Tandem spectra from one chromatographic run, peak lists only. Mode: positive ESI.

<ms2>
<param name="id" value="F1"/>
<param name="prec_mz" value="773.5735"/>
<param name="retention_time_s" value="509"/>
<moz>773.574 771.557 739.533</moz>
<abundance>100 70 2</abundance>
</ms2>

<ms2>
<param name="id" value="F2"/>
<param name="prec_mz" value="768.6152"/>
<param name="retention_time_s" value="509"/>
<moz>653.499 622.476 621.469 589.445 559.435 557.418 527.410 525.391 279.198 253.217 195.137 169.121 143.142 129.126</moz>
<abundance>58 90 81 81 100 64 76 59 48 52 61 48 76 78</abundance>
</ms2>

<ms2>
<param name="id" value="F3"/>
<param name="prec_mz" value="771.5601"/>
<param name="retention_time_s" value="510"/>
<moz>771.561 740.538 739.532 591.453 590.445 143.144 129.126</moz>
<abundance>100 1 1 1 1 1 1</abundance>
</ms2>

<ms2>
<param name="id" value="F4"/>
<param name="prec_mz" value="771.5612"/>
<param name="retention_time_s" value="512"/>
<moz>771.561 740.539 739.532 513.378</moz>
<abundance>100 1 1 1</abundance>
</ms2>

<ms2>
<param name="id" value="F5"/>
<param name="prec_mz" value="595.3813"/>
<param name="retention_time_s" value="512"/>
<moz>595.382 593.273 592.262 534.260 533.252 505.222 469.238 461.233 413.381 396.372 323.177 255.125 157.102 111.046</moz>
<abundance>100 48 7 4 6 4 3 3 3 4 3 3 3 4</abundance>
</ms2>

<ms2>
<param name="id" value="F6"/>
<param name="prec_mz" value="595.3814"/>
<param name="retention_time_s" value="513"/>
<moz>595.381 593.447 593.274 592.268 534.261 533.252 509.310 461.230 460.224 413.381 396.371 255.121 143.142 121.065</moz>
<abundance>100 4 43 4 5 14 5 8 6 4 4 4 4 5</abundance>
</ms2>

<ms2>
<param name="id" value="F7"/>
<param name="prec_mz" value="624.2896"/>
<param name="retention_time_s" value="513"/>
<moz>624.289 622.030 592.267 591.256 559.234 550.254 549.250 532.238 531.241 522.263 521.254 503.245 485.233 476.215</moz>
<abundance>100 42 14 32 41 25 73 17 28 14 16 15 24 12</abundance>
</ms2>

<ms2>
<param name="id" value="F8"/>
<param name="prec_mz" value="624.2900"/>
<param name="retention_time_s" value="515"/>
<moz>624.290 622.027 592.269 591.260 559.233 550.254 549.250 535.233 532.241 531.238 521.255 503.243 485.231 459.215</moz>
<abundance>100 99 17 33 25 31 76 14 18 35 18 16 14 17</abundance>
</ms2>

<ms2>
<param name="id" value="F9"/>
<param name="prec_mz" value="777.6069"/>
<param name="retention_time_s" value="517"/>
<moz>775.574 774.580 773.577 759.501 687.429 596.524 539.399 421.326 415.245 201.112 183.101 163.149 149.093 137.095</moz>
<abundance>75 100 94 14 19 22 21 13 14 19 21 14 12 15</abundance>
</ms2>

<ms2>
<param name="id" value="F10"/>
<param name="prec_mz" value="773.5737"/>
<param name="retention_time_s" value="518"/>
<moz>773.575 771.668 771.560 770.524 739.534 687.430 451.296 327.242 201.113 171.116 129.123 111.081 111.042</moz>
<abundance>100 3 77 4 4 6 3 2 3 2 2 2 3</abundance>
</ms2>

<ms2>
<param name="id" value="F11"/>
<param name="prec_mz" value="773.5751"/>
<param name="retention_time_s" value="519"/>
<moz>773.575 771.558 771.462 769.545 759.483 687.433 596.527 543.284 450.301 415.236 341.267 230.002 215.131 129.056</moz>
<abundance>100 71 2 3 2 3 4 3 2 3 2 4 3 6</abundance>
</ms2>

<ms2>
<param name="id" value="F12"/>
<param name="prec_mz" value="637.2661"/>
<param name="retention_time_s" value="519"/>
<moz>637.266 635.245 578.259 563.226 552.265 551.258 550.258 535.231 506.264 505.258 501.223 492.252 491.242 358.189</moz>
<abundance>100 6 6 8 7 28 73 7 7 9 14 11 26 6</abundance>
</ms2>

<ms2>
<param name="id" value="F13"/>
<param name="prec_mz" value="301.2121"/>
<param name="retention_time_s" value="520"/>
<moz>301.212 276.261 275.263 259.253 258.251 257.248 240.240 239.233 238.225 151.146 117.089 109.103 103.075 96.090</moz>
<abundance>94 28 8 27 100 28 39 7 5 6 5 8 8 6</abundance>
</ms2>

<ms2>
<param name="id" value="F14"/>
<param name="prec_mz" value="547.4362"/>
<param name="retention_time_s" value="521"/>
<moz>547.433 545.388 544.308 537.342 527.438 514.418 475.457 382.335 381.328 148.114 146.100</moz>
<abundance>100 3 3 3 4 3 4 3 4 3 3</abundance>
</ms2>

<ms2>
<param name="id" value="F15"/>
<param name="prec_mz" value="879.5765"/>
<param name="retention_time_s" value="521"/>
<moz>879.569 877.551 877.491 877.449 875.606 875.525 490.424 371.166 369.157 351.147 149.118 148.112 134.093 105.068</moz>
<abundance>43 10 7 8 7 9 8 11 27 8 12 100 8 27</abundance>
</ms2>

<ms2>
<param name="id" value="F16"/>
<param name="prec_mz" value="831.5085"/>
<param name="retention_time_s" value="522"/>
<moz>831.507 829.602 488.291 487.288 459.255</moz>
<abundance>91 100 2 10 4</abundance>
</ms2>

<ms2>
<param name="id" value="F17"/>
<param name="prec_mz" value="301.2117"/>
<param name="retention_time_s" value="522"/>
<moz>301.211 285.249 276.261 275.257 259.251 258.251 257.247 241.245 240.243 239.237 121.100 95.085</moz>
<abundance>100 5 23 6 31 83 33 6 13 9 5 4</abundance>
</ms2>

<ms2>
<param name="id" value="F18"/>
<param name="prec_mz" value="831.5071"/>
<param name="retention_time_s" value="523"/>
<moz>831.507 829.600 488.289 487.288 459.256 304.253</moz>
<abundance>100 92 3 9 7 2</abundance>
</ms2>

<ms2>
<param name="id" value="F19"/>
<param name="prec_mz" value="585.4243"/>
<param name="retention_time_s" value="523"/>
<moz>585.426 583.397 583.344 549.450 407.366 105.070</moz>
<abundance>100 4 6 12 7 5</abundance>
</ms2>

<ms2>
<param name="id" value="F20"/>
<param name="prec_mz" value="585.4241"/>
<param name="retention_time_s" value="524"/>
<moz>585.423 583.422 550.458 549.450 150.094 148.112 121.064</moz>
<abundance>100 6 6 19 5 6 9</abundance>
</ms2>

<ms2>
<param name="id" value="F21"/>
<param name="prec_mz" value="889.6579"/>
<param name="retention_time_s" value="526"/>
<moz>889.656 887.636 887.568 832.506 200.165</moz>
<abundance>100 19 13 10 8</abundance>
</ms2>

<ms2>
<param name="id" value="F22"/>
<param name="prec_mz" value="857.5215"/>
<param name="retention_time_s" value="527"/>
<moz>857.521 855.614 855.504 854.708 853.609 513.295 485.275 459.256 377.258 314.297 301.210 237.220 183.173 105.069</moz>
<abundance>100 10 9 12 8 8 9 13 9 6 13 8 6 7</abundance>
</ms2>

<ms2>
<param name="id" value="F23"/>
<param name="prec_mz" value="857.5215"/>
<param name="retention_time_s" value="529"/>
<moz>857.523 855.518 771.553 558.287 488.291 487.281 485.278 369.172 275.220 175.049 173.045 150.090 127.039 121.064</moz>
<abundance>100 5 3 3 4 7 5 4 3 3 3 4 6 4</abundance>
</ms2>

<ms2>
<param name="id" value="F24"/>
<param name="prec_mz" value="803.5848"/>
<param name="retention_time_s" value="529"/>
<moz>803.587 801.569 801.484 801.438 800.607 785.562 702.537 417.345 389.345 370.263 303.252 285.242 191.000 143.145</moz>
<abundance>100 19 8 6 7 11 9 13 9 6 10 13 6 9</abundance>
</ms2>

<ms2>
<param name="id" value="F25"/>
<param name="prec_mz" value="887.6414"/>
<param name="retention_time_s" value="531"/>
<moz>887.646 885.427 883.528 849.471 738.559 607.267 460.353 437.331 337.211 303.260 211.209 183.128 180.113 133.099</moz>
<abundance>100 6 5 5 5 6 6 5 5 6 8 6 7 4</abundance>
</ms2>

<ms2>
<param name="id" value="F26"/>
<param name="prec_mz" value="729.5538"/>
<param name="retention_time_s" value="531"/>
<moz>729.554 484.386 143.142</moz>
<abundance>100 1 1</abundance>
</ms2>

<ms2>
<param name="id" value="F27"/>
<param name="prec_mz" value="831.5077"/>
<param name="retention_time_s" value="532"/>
<moz>831.507 829.599 829.485 828.601 487.286 459.255 371.241 345.230 304.257 303.251 275.220 126.075 125.082 124.087</moz>
<abundance>100 45 6 6 8 9 6 6 6 7 6 9 12 18</abundance>
</ms2>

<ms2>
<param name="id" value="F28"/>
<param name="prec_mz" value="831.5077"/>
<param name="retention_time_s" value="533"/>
<moz>831.510 829.597 829.462 487.284 460.337 459.257 459.227 303.250 285.245 275.220 211.205 126.103 125.081 124.088</moz>
<abundance>100 29 6 8 5 13 5 8 9 5 5 5 16 13</abundance>
</ms2>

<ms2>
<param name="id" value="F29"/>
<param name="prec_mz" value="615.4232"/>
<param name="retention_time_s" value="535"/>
<moz>615.424 613.417 612.486 572.381 301.216 201.131 148.113 121.067 95.089</moz>
<abundance>100 10 6 4 4 6 5 4 6</abundance>
</ms2>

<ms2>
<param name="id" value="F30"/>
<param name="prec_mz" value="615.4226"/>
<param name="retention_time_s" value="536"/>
<moz>615.422 613.401 600.488</moz>
<abundance>100 9 4</abundance>
</ms2>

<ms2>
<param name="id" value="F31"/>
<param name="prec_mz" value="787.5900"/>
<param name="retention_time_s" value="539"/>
<moz>787.590 785.569 785.504 773.498 542.429 341.266 285.239 275.221 273.132 183.102 173.044 129.055 120.081 109.098</moz>
<abundance>100 1 1 1 1 2 2 1 2 2 1 2 1 2</abundance>
</ms2>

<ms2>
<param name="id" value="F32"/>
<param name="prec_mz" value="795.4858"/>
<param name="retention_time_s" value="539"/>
<moz>795.486 793.584 793.538 792.521 615.441 415.227 414.315 313.239 303.248 285.240 285.205 178.068 173.043 109.027</moz>
<abundance>100 7 7 8 5 4 6 5 4 4 4 4 11 4</abundance>
</ms2>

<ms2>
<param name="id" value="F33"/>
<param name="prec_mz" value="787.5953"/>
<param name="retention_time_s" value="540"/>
<moz>787.595 542.428 143.144</moz>
<abundance>100 1 1</abundance>
</ms2>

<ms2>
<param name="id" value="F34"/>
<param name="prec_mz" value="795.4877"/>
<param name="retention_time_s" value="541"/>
<moz>795.485 793.590 793.511 792.607 791.601 420.273 413.778 413.317 412.265 411.770 411.330 411.266 409.768 303.250</moz>
<abundance>100 6 10 10 20 6 13 9 15 21 10 68 8 7</abundance>
</ms2>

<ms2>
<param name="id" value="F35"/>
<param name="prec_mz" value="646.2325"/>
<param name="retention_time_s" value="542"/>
<moz>646.233 644.236 643.233 626.225 625.221 595.195 594.201 593.193 584.216 567.200 565.200 549.206 537.206 519.195</moz>
<abundance>23 67 100 8 9 6 8 12 6 6 8 6 5 5</abundance>
</ms2>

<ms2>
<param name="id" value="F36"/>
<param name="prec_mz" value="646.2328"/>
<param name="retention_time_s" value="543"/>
<moz>646.232 644.235 643.231 626.221 625.222 594.198 593.195 585.214 584.216 567.199 565.200 539.200 521.199 519.192</moz>
<abundance>27 70 100 10 9 8 11 8 13 9 8 9 9 11</abundance>
</ms2>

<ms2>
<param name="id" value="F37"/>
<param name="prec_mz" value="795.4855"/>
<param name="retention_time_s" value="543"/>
<moz>795.485 792.607 792.512 791.607 649.328 413.271 412.771 412.270 411.772 411.268 285.247 279.232 143.142 137.095</moz>
<abundance>100 10 5 18 6 8 6 19 8 43 6 5 7 6</abundance>
</ms2>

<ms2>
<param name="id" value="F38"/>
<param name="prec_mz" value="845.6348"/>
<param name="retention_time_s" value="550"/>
<moz>845.635 600.468 144.147 143.143</moz>
<abundance>100 1 1 1</abundance>
</ms2>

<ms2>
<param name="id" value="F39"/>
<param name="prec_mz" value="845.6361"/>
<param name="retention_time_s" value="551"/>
<moz>845.636 600.470 568.447 144.148 143.143 137.097</moz>
<abundance>100 1 1 1 2 1</abundance>
</ms2>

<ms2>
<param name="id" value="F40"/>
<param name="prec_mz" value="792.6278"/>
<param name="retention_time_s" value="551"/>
<moz>790.600 790.521 789.598 788.596 787.596 567.435 279.231 261.218 253.226 221.156 183.121 143.143 137.095 131.089</moz>
<abundance>23 5 60 100 6 5 8 6 6 5 6 10 5 5</abundance>
</ms2>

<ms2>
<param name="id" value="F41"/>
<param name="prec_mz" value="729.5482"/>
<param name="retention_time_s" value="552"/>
<moz>729.548 726.471 712.332 711.335 710.331 669.332 668.330 422.302 390.296 346.276 234.109 204.101 137.096 121.064</moz>
<abundance>100 5 5 7 5 4 5 4 6 5 5 5 7 5</abundance>
</ms2>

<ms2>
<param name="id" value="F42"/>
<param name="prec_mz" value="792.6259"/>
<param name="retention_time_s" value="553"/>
<moz>790.596 790.495 789.594 789.509 788.595 787.596 709.390 535.410 415.236 305.244 253.213 227.197 198.065 95.083</moz>
<abundance>22 3 72 3 100 2 2 4 3 3 5 3 3 4</abundance>
</ms2>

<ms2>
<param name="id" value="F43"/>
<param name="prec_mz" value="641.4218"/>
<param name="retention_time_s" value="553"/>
<moz>641.424 639.566 639.382 639.278 565.204 555.210 552.269 521.265 521.211 519.190 503.247 346.229 297.206 137.046</moz>
<abundance>100 4 6 56 5 5 8 5 4 6 7 5 5 6</abundance>
</ms2>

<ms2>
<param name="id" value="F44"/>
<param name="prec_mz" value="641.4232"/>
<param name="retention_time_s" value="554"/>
<moz>641.423 639.281 625.217 606.314 593.194 565.249 561.244 552.273 507.275 503.240 484.215 466.230 421.248 97.064</moz>
<abundance>100 46 13 7 7 12 11 11 8 10 9 15 10 10</abundance>
</ms2>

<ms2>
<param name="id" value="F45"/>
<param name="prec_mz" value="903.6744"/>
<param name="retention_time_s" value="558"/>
<moz>903.674 901.631 901.558 900.518 850.655 659.509 625.268 608.246 607.257 195.140 163.110 143.142 137.093 121.069</moz>
<abundance>100 3 4 3 5 4 6 5 4 5 4 4 3 4</abundance>
</ms2>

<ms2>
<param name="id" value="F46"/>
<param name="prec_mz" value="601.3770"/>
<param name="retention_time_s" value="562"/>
<moz>601.376 376.321 299.153 291.193 285.239 201.067 200.065 199.071 198.068 163.101 162.092 147.068</moz>
<abundance>30 6 5 7 6 9 26 6 100 8 9 7</abundance>
</ms2>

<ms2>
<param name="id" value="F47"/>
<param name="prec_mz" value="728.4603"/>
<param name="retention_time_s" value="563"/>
<moz>726.577 601.376 409.189 357.161 348.328 325.236 303.254 285.241 275.224 257.210 211.203 209.012 198.069 190.998</moz>
<abundance>7 56 12 14 10 7 18 8 10 7 8 12 100 9</abundance>
</ms2>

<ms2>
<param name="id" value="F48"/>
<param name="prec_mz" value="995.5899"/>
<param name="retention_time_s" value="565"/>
<moz>995.590 991.654 860.539 111.039</moz>
<abundance>100 5 4 5</abundance>
</ms2>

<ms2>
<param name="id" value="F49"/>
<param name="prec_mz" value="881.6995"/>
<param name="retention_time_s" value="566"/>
<moz>881.702 879.600 878.620 389.250 331.286 285.248 271.178 218.137 217.145 216.141 160.078 148.117 145.047 123.119</moz>
<abundance>8 11 6 15 8 6 7 6 24 100 5 10 7 9</abundance>
</ms2>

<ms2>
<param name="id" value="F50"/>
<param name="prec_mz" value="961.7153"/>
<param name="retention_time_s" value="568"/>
<moz>961.717 957.580 748.585 605.278 592.270 541.414 143.140 121.065 112.123</moz>
<abundance>100 6 5 7 6 5 8 5 6</abundance>
</ms2>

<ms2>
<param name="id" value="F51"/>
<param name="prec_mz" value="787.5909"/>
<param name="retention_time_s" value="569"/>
<moz>787.591 785.465 784.656 783.625 783.503 769.577 337.261 290.286 277.225 221.155 211.205 143.146 111.116 111.047</moz>
<abundance>100 4 3 4 4 3 4 5 4 4 4 4 3 3</abundance>
</ms2>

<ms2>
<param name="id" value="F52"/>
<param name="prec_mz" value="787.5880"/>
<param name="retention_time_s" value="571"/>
<moz>787.590 785.636 606.517 605.481 588.498 573.507 572.498 542.420 381.299 300.293 279.234 255.216 200.171 143.141</moz>
<abundance>100 8 6 8 6 6 9 7 5 10 5 8 5 6</abundance>
</ms2>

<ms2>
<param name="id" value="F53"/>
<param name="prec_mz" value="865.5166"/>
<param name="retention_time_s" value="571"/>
<moz>865.516 863.550 862.675 862.548 861.687 861.546 860.544 523.225 521.228 355.244 311.025 303.252 285.243 211.205</moz>
<abundance>13 11 9 60 8 100 17 11 20 8 9 8 26 15</abundance>
</ms2>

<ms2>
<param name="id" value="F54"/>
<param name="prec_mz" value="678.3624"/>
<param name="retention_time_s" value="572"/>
<moz>678.361 676.243 675.240 619.348 592.261 591.261 588.227 559.232 532.235 531.243 515.240 303.252 285.241 211.205</moz>
<abundance>24 46 80 22 39 100 19 27 16 17 20 15 40 22</abundance>
</ms2>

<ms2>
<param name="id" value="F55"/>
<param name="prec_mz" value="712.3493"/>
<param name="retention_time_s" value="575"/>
<moz>712.349 710.574 709.546 655.343 654.337 653.336 580.303 303.252 286.249 285.242 257.212 211.203 209.011 191.001</moz>
<abundance>85 6 7 26 61 100 16 8 6 10 6 9 16 7</abundance>
</ms2>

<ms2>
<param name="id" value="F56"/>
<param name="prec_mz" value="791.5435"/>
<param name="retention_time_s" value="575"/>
<moz>791.545 789.592 788.591 787.590 607.382 581.370 345.246 325.232 285.242 217.146 216.141 160.078 121.065</moz>
<abundance>16 6 14 7 3 3 3 4 4 14 100 4 3</abundance>
</ms2>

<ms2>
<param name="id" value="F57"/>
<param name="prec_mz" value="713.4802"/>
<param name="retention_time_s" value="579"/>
<moz>713.478 711.456 654.338 653.336 437.217 410.194 409.191 395.237 303.252 285.241 229.144 192.004 191.001 183.174</moz>
<abundance>100 12 10 28 11 18 63 10 12 12 9 9 28 31</abundance>
</ms2>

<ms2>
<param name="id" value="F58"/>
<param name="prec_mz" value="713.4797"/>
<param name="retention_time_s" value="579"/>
<moz>713.480 711.587 654.346 653.423 653.338 529.299 437.221 410.192 409.188 395.241 374.267 341.228 285.243 191.000</moz>
<abundance>100 4 7 3 7 3 4 4 15 3 4 6 5 9</abundance>
</ms2>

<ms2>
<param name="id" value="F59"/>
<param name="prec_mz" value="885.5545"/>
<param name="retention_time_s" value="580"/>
<moz>885.556 883.652 882.642 882.547 881.513 750.564 513.313 487.287 374.261 304.253 303.249 257.208 211.205 181.133</moz>
<abundance>100 5 6 6 5 5 9 7 6 6 5 6 5 5</abundance>
</ms2>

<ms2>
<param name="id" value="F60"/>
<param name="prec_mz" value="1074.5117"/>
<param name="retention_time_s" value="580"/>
<moz>607.348 607.287 606.279 605.276 574.256 573.248 547.267 546.257 545.254 459.222</moz>
<abundance>2 10 35 100 4 8 2 6 26 2</abundance>
</ms2>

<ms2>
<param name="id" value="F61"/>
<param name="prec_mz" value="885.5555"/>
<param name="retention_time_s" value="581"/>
<moz>885.554 883.741 883.664 883.571 882.681 758.574 522.586 513.306 488.297 487.284 304.253 303.259 253.213 251.120</moz>
<abundance>100 5 5 5 5 5 6 6 5 13 5 5 6 4</abundance>
</ms2>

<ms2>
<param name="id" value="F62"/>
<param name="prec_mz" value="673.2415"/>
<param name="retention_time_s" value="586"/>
<moz>673.243 671.571 671.526 670.559 602.201 601.200 600.205 599.203 557.211 537.207 514.208 501.186 499.187 303.258</moz>
<abundance>100 8 10 8 7 16 17 58 9 16 11 8 23 7</abundance>
</ms2>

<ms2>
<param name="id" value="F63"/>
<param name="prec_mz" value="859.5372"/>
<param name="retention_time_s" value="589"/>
<moz>859.536 857.547 857.066 856.710 855.693 855.577 515.317 487.288 466.523 362.303 304.252 286.250 285.244 177.112</moz>
<abundance>100 4 5 7 6 6 4 5 9 5 4 6 7 6</abundance>
</ms2>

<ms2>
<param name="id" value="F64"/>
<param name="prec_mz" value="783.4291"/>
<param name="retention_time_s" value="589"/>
<moz>783.428 781.631 781.514 781.429 780.624 779.505 694.419 682.447 681.400 574.449 470.292 469.273 381.307 135.115</moz>
<abundance>100 7 14 8 8 5 6 6 5 5 5 5 4 7</abundance>
</ms2>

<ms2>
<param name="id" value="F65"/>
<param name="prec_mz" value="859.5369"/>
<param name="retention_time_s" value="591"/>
<moz>859.537 857.711 857.627 857.549 856.712 855.698 488.289 487.289 466.535 459.256 375.269 286.242 285.239 133.085</moz>
<abundance>100 9 5 4 7 7 5 16 9 7 6 6 10 6</abundance>
</ms2>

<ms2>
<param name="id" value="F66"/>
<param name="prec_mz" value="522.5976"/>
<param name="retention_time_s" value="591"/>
<moz>522.595 503.325</moz>
<abundance>100 12</abundance>
</ms2>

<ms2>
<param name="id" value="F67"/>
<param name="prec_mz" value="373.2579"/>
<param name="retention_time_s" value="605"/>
<moz>373.256 371.311 359.170 356.250 355.253 229.215 212.210 211.206 183.170 151.147 145.051 127.039 109.102 97.100</moz>
<abundance>11 6 6 6 9 7 14 100 7 7 12 7 6 7</abundance>
</ms2>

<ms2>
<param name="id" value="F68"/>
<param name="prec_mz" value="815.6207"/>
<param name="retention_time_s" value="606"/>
<moz>815.618 813.686 813.648 812.683 812.636 811.605 669.446 570.463 413.260 317.231 303.249 285.238 171.175 163.114</moz>
<abundance>100 9 3 5 4 3 4 5 7 3 4 4 7 6</abundance>
</ms2>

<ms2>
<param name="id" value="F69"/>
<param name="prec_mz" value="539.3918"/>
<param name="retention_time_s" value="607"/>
<moz>539.392 537.492 536.608 111.117</moz>
<abundance>100 4 4 5</abundance>
</ms2>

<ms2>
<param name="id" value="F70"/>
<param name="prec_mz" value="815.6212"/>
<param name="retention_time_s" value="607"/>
<moz>815.621 813.630 812.680 811.684 714.605 669.450 428.286 427.284 413.264 239.243 222.157 172.173 167.095 109.029</moz>
<abundance>100 4 3 3 3 4 3 3 5 3 4 3 4 3</abundance>
</ms2>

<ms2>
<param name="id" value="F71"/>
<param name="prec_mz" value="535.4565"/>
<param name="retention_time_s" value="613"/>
<moz>535.464 533.452 479.370 407.349 354.287 353.294 326.347 325.347 307.339 283.173 239.143 177.113 133.084 125.132</moz>
<abundance>94 90 54 24 25 31 61 100 38 61 29 24 64 29</abundance>
</ms2>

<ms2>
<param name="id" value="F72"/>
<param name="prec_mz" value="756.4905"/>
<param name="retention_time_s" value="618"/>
<moz>754.599 754.492 753.492 437.219 410.191 409.189 332.287 331.285 313.273 230.993 209.013 190.998 183.173 109.029</moz>
<abundance>13 45 46 20 23 100 10 28 25 11 26 30 18 13</abundance>
</ms2>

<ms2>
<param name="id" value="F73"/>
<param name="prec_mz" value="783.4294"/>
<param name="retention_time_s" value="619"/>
<moz>783.429 781.497 781.410 780.628 779.509 779.307 751.590 588.544 572.480 527.176 331.286 287.282 260.234 209.011</moz>
<abundance>100 6 6 5 7 4 4 4 4 5 5 5 10 4</abundance>
</ms2>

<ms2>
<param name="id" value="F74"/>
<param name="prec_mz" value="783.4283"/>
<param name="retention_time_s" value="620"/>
<moz>783.429 781.527 780.621 780.481 606.541 588.534 584.245 539.400 453.156 393.297 261.240 239.235 209.012 204.101</moz>
<abundance>100 4 3 6 4 5 3 4 4 3 4 3 4 4</abundance>
</ms2>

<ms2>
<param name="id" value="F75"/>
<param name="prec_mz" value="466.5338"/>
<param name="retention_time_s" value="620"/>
<moz>466.531 464.304 448.409 447.405 211.212 195.123 177.105</moz>
<abundance>100 20 26 66 12 36 12</abundance>
</ms2>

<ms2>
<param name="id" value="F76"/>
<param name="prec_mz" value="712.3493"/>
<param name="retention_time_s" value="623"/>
<moz>712.349 593.267 592.264 591.261 561.241 560.235 559.234 541.221 532.241 531.240 516.247 515.244 486.204 485.232</moz>
<abundance>6 10 38 100 3 8 20 3 9 23 3 8 3 6</abundance>
</ms2>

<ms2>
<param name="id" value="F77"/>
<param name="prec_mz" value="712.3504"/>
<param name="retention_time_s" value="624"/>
<moz>712.350 593.265 592.264 591.262 560.238 559.235 541.223 533.248 532.242 531.240 516.245 515.245 486.231 485.234</moz>
<abundance>6 6 33 100 11 27 3 3 11 41 3 10 3 10</abundance>
</ms2>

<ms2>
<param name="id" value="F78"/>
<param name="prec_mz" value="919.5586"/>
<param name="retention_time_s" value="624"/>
<moz>919.558 678.301 677.300 659.283 593.261 592.265 591.261 559.234 532.241 531.238 519.236 518.231 504.253 503.243</moz>
<abundance>95 12 26 25 9 28 100 14 11 17 10 7 11 15</abundance>
</ms2>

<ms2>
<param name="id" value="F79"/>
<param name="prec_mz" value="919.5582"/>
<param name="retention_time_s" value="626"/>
<moz>919.560 678.300 677.297 659.287 593.267 592.263 591.261 560.236 559.236 532.243 531.240 518.230 504.245 503.243</moz>
<abundance>100 18 31 17 12 48 95 10 17 9 24 9 11 13</abundance>
</ms2>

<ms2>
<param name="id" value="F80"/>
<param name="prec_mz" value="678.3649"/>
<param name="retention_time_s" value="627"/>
<moz>678.363 676.523 593.265 592.263 591.260 560.237 559.232 533.240 532.241 531.240 516.245 515.243 486.237 485.232</moz>
<abundance>6 3 9 33 100 11 24 3 13 25 4 9 4 7</abundance>
</ms2>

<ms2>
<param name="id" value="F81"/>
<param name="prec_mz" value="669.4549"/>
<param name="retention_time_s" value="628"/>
<moz>669.454 667.556 667.325 666.555 593.278 469.280 442.255 441.245 314.279 286.246 195.930</moz>
<abundance>100 6 4 5 5 5 5 10 4 4 4</abundance>
</ms2>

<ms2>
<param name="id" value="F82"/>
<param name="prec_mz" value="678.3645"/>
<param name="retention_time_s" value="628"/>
<moz>678.364 593.263 592.262 591.259 560.238 559.232 541.232 532.244 531.240 515.243 486.207 485.237 460.222 459.214</moz>
<abundance>6 10 47 100 12 34 7 11 35 10 4 9 4 4</abundance>
</ms2>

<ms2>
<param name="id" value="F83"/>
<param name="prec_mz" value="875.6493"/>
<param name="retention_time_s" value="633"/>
<moz>873.708 873.579 872.711 871.709 795.378 750.578 611.507 477.368 477.312 423.331 422.333 421.328 337.152 197.004</moz>
<abundance>8 5 9 9 7 6 5 5 38 7 51 100 12 9</abundance>
</ms2>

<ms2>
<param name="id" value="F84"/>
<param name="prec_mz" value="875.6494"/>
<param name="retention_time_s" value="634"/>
<moz>875.650 873.540 872.721 795.391 792.637 788.606 478.310 477.309 423.334 422.332 421.392 421.328 337.154 196.993</moz>
<abundance>5 5 9 11 4 4 9 19 7 24 7 100 14 4</abundance>
</ms2>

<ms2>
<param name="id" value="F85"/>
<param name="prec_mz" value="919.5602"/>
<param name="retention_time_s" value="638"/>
<moz>919.561 678.299 677.299 660.291 659.287 593.267 592.264 591.262 559.233 532.242 531.240 504.252 503.244 476.258</moz>
<abundance>79 9 20 6 13 7 34 100 13 6 18 5 7 6</abundance>
</ms2>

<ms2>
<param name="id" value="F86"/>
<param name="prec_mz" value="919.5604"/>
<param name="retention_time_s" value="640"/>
<moz>919.560 678.300 677.296 660.290 659.287 593.267 592.265 591.262 559.234 532.241 531.240 503.244 477.262 476.255</moz>
<abundance>78 7 19 7 13 7 38 100 12 7 20 6 5 6</abundance>
</ms2>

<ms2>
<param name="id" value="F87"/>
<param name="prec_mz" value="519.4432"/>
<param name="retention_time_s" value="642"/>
<moz>480.515 478.322 477.313 383.254 338.281</moz>
<abundance>24 30 100 26 28</abundance>
</ms2>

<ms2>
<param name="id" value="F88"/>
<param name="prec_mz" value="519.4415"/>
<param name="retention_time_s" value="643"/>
<moz>478.316 477.305 383.252 338.282 270.320 243.099 109.099</moz>
<abundance>58 100 62 83 38 24 23</abundance>
</ms2>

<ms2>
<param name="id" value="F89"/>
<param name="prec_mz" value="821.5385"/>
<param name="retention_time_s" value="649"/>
<moz>821.535 819.681 819.590 818.683 817.612 549.486 549.347 422.335 421.328 331.288 313.275 300.953 209.026 201.112</moz>
<abundance>100 7 5 8 6 4 5 6 22 8 6 6 5 5</abundance>
</ms2>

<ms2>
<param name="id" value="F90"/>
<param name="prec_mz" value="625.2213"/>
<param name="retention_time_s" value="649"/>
<moz>623.441 622.437 622.030 621.435 496.295 495.290</moz>
<abundance>42 100 5 25 4 3</abundance>
</ms2>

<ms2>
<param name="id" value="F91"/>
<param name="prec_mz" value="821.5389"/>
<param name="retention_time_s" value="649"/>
<moz>821.537 819.692 819.496 818.605 817.576 695.402 636.555 549.333 495.296 421.329 327.251 313.272 129.052 111.044</moz>
<abundance>100 3 3 4 5 5 3 3 3 10 4 4 4 4</abundance>
</ms2>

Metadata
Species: Cyanobacteria
Instrument: maXis
Project: Cyanobacteria Plate 32 33 34
Tags: cyanobacterial extracts
